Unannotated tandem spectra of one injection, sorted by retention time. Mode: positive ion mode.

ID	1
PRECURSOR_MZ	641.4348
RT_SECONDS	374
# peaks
117.0560 <1>
641.4346 <100>
$$$$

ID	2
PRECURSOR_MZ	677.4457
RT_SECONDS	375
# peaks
633.4191 <4>
633.9208 <2>
634.4224 <1>
640.4233 <1>
641.4351 <100>
641.9360 <63>
642.4377 <20>
642.9394 <7>
643.4438 <1>
652.4229 <1>
674.0915 <1>
674.4267 <2>
675.4471 <4>
677.4467 <87>
$$$$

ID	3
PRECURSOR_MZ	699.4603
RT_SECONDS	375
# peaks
117.0197 <2>
157.0923 <1>
516.3427 <5>
516.8393 <4>
517.3472 <1>
611.4048 <1>
612.4064 <1>
612.9167 <1>
633.4187 <1>
633.9210 <1>
641.4349 <4>
641.9379 <2>
642.4364 <1>
655.4301 <4>
655.9346 <4>
656.4386 <2>
662.4418 <1>
662.9428 <1>
663.4481 <5>
663.9503 <3>
664.4555 <1>
670.4543 <1>
670.9592 <1>
696.0844 <1>
696.4260 <1>
697.4639 <2>
699.4597 <100>
$$$$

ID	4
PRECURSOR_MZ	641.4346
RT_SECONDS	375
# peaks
640.4262 <1>
640.9268 <1>
641.4346 <100>
$$$$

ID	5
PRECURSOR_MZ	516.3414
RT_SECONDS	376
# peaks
495.3177 <1>
495.8183 <1>
516.3414 <100>
$$$$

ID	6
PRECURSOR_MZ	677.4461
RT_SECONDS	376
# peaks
131.0372 <1>
633.4185 <5>
633.9196 <2>
634.4242 <1>
640.4249 <2>
640.9282 <2>
641.4338 <100>
641.9353 <60>
642.4374 <21>
642.9400 <5>
643.4398 <1>
652.4225 <1>
674.0911 <2>
674.4258 <2>
674.7616 <2>
675.4478 <6>
675.7346 <1>
677.4464 <68>
$$$$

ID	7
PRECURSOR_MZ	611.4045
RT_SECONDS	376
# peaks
157.0935 <1>
214.9458 <1>
228.9622 <1>
516.3434 <2>
516.8432 <1>
517.3470 <1>
545.3620 <1>
567.3774 <4>
567.8784 <3>
568.3804 <1>
581.3714 <1>
590.3815 <1>
591.3849 <1>
607.8702 <1>
608.3737 <1>
611.4047 <100>
$$$$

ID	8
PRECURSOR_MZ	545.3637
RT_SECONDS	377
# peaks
228.9618 <1>
516.3411 <8>
516.8453 <3>
517.3481 <1>
524.3381 <1>
524.8422 <1>
545.3633 <100>
$$$$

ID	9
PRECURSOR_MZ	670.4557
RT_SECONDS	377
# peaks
117.0554 <1>
175.1065 <1>
633.4188 <1>
633.9199 <1>
634.4200 <1>
640.4264 <1>
640.9303 <1>
641.4344 <18>
641.9359 <9>
642.4388 <3>
642.9335 <1>
644.7463 <1>
670.4555 <100>
$$$$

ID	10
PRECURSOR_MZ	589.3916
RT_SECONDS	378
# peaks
516.3412 <7>
516.8425 <5>
517.3441 <2>
519.2574 <1>
545.3636 <21>
545.8652 <15>
546.3666 <6>
546.8660 <1>
561.3735 <1>
561.8841 <1>
568.3652 <1>
568.8746 <1>
585.8607 <2>
586.0393 <2>
586.3677 <4>
586.7073 <2>
586.8619 <1>
587.0482 <1>
587.5517 <1>
589.3911 <100>
$$$$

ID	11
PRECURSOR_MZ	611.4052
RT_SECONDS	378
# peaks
157.0939 <1>
214.9479 <1>
228.9634 <1>
516.3359 <1>
516.8394 <1>
545.3632 <5>
545.8647 <2>
546.3690 <1>
567.3781 <10>
567.8792 <6>
568.3793 <3>
568.8797 <1>
586.0393 <1>
586.3730 <1>
590.3809 <1>
590.8934 <1>
591.3846 <1>
600.3817 <1>
608.0430 <1>
611.4047 <100>
$$$$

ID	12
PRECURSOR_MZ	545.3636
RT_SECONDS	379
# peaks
104.9551 <1>
157.0935 <1>
516.3420 <1>
524.3398 <1>
524.8419 <1>
545.3637 <100>
$$$$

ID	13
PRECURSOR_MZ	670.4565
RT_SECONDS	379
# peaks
117.0561 <1>
175.1063 <1>
640.4287 <1>
641.4356 <4>
641.9370 <2>
642.4387 <1>
670.4561 <100>
$$$$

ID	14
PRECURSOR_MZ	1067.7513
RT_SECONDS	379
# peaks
1067.7507 <100>
$$$$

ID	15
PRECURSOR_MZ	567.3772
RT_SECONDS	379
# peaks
157.0938 <1>
545.3642 <1>
546.3507 <1>
546.8538 <1>
556.3529 <1>
556.8574 <1>
567.3769 <100>
$$$$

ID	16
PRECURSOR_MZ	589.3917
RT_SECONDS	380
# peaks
516.3433 <2>
516.8433 <1>
519.2611 <1>
545.3641 <85>
545.8665 <57>
546.3671 <23>
546.8682 <6>
547.3701 <1>
556.3543 <1>
556.8578 <1>
562.3707 <1>
568.3625 <1>
585.8583 <2>
586.0374 <5>
586.3722 <8>
586.7069 <2>
587.0410 <2>
587.3812 <1>
587.5508 <2>
589.3917 <100>
$$$$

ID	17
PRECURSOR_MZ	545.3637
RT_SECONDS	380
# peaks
524.3403 <1>
524.8412 <1>
545.3637 <100>
$$$$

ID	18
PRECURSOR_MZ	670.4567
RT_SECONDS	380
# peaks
641.4331 <1>
670.4562 <100>
$$$$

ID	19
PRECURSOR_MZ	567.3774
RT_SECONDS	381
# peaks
157.0927 <1>
545.3636 <1>
545.8677 <1>
546.3522 <1>
556.3561 <4>
556.8579 <1>
567.3776 <100>
$$$$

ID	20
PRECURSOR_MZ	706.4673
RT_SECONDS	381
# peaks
131.0375 <1>
545.3654 <1>
662.4408 <4>
662.9425 <3>
663.4437 <2>
669.4501 <1>
670.4562 <100>
670.9575 <63>
671.4584 <22>
671.9617 <5>
672.4641 <1>
681.4488 <1>
703.4561 <2>
704.4695 <4>
704.7558 <2>
706.4678 <95>
$$$$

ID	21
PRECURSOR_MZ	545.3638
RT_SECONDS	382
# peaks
524.3398 <1>
524.8412 <1>
545.3640 <100>
$$$$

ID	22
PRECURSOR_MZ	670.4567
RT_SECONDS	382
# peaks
669.4418 <2>
669.9489 <1>
670.4565 <100>
$$$$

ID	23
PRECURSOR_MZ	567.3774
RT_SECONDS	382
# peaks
157.0932 <1>
295.1345 <1>
545.3632 <3>
545.8660 <1>
546.3570 <1>
546.8583 <1>
556.3546 <7>
556.8560 <3>
557.3567 <1>
567.3771 <100>
$$$$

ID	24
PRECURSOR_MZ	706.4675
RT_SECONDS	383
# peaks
545.3640 <2>
662.4388 <3>
662.9428 <3>
663.4443 <1>
669.4457 <2>
670.4562 <100>
670.9575 <67>
671.4592 <23>
671.9608 <7>
672.4656 <2>
681.4507 <1>
703.4479 <1>
704.0750 <1>
704.4683 <6>
704.7502 <3>
706.4667 <72>
$$$$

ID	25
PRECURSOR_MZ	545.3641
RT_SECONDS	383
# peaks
524.3386 <1>
524.8417 <1>
545.3641 <100>
$$$$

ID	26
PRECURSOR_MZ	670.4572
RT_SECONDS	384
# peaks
669.4476 <2>
669.9501 <1>
670.4565 <100>
$$$$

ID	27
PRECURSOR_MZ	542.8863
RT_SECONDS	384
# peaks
99.0430 <6>
157.0933 <27>
215.1408 <6>
228.9633 <5>
371.2294 <6>
524.3403 <100>
524.8416 <48>
525.3432 <14>
$$$$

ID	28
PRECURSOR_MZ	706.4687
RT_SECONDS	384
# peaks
545.3661 <1>
640.4246 <1>
640.9276 <1>
662.4423 <3>
662.9431 <3>
663.4438 <2>
669.4483 <2>
669.9491 <2>
670.4563 <100>
670.9585 <72>
671.4594 <25>
671.9614 <6>
672.4654 <2>
681.4482 <1>
703.4537 <2>
703.7934 <1>
704.0862 <2>
704.4695 <7>
704.7535 <4>
706.4673 <53>
$$$$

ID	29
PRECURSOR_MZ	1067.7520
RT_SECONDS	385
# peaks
1065.7354 <1>
1067.7523 <100>
$$$$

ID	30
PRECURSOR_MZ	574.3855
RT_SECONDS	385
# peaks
157.0927 <1>
545.3638 <9>
545.8677 <3>
546.3692 <1>
553.3629 <1>
553.8622 <1>
571.3655 <1>
571.6991 <1>
572.0325 <1>
574.3856 <100>
$$$$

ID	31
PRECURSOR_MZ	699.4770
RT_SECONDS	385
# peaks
117.0558 <1>
175.1050 <1>
545.3668 <1>
662.4406 <2>
662.9431 <1>
663.4414 <1>
669.4428 <1>
669.9474 <1>
670.4556 <18>
670.9576 <11>
671.4600 <4>
671.9626 <1>
699.4777 <100>
$$$$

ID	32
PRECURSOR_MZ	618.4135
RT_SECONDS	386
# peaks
157.0946 <1>
393.9615 <1>
415.9645 <1>
455.9793 <1>
477.9810 <1>
540.0037 <4>
545.3634 <11>
545.8647 <8>
546.3692 <3>
546.8699 <1>
558.0180 <1>
574.3859 <28>
574.8871 <20>
575.3888 <9>
575.8925 <3>
590.3975 <1>
590.8947 <1>
596.0579 <1>
597.3937 <1>
614.8820 <2>
615.3887 <3>
615.5812 <2>
615.7278 <1>
615.8842 <1>
616.0601 <1>
616.5851 <1>
618.4130 <100>
$$$$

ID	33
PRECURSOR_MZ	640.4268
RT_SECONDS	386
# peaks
157.0945 <1>
214.9452 <1>
228.9624 <1>
545.3641 <2>
545.8654 <1>
546.3640 <1>
574.3839 <10>
574.8879 <5>
575.3903 <2>
596.3997 <11>
596.9037 <9>
597.4028 <2>
597.8969 <1>
610.7374 <1>
611.0651 <1>
619.4006 <1>
619.9009 <1>
620.0709 <1>
620.4025 <2>
637.3903 <1>
640.4263 <100>
$$$$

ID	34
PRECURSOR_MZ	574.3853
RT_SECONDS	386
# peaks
545.3642 <2>
545.8669 <1>
553.3621 <1>
553.8647 <1>
574.3853 <100>
$$$$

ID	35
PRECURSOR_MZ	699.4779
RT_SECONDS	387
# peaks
117.0561 <1>
574.3834 <1>
669.4492 <1>
669.9488 <1>
670.4561 <6>
670.9581 <3>
671.4604 <1>
699.4775 <100>
$$$$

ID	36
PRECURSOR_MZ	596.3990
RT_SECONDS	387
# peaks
157.0938 <1>
519.2576 <1>
575.3757 <1>
575.8774 <1>
585.3780 <2>
585.8774 <1>
596.3989 <100>
$$$$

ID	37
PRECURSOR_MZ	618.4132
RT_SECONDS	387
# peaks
157.0934 <1>
455.9817 <1>
475.9899 <1>
477.9834 <2>
540.0032 <5>
545.3626 <5>
545.8654 <3>
546.3698 <1>
558.0191 <2>
574.3857 <85>
574.8871 <58>
575.3896 <24>
575.8881 <7>
576.3895 <1>
585.3776 <1>
585.8744 <1>
590.3975 <1>
596.0528 <1>
596.3861 <1>
614.8868 <1>
615.3885 <2>
615.5775 <2>
615.7387 <2>
616.4064 <1>
616.5842 <2>
618.4127 <100>
$$$$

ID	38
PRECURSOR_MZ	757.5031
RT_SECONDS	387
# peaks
117.0200 <1>
157.0933 <1>
228.9659 <1>
574.3847 <2>
574.8893 <1>
669.4510 <1>
669.9485 <1>
670.4576 <9>
670.9573 <5>
671.4587 <2>
671.9649 <1>
691.4581 <1>
691.9575 <1>
699.4762 <3>
699.9828 <2>
700.4830 <1>
713.4758 <4>
713.9794 <4>
714.4778 <2>
718.4568 <1>
721.4910 <13>
721.9918 <9>
722.4992 <3>
722.9930 <2>
728.4883 <1>
729.0067 <1>
733.1464 <1>
734.1085 <1>
753.7809 <2>
753.9716 <1>
754.1221 <2>
754.4562 <2>
755.1837 <1>
755.5081 <3>
757.5026 <100>
$$$$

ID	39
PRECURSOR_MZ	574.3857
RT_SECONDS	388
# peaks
553.3618 <1>
553.8633 <1>
574.3854 <100>
$$$$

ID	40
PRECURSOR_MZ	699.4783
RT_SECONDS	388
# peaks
670.4565 <1>
670.9592 <1>
699.4777 <100>
$$$$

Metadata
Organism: Paenibacillus
Mass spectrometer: impact HD
Medium: BHI
Material: bacterial culture extract
Time: 96 h
Treatment: no additive
Dataset: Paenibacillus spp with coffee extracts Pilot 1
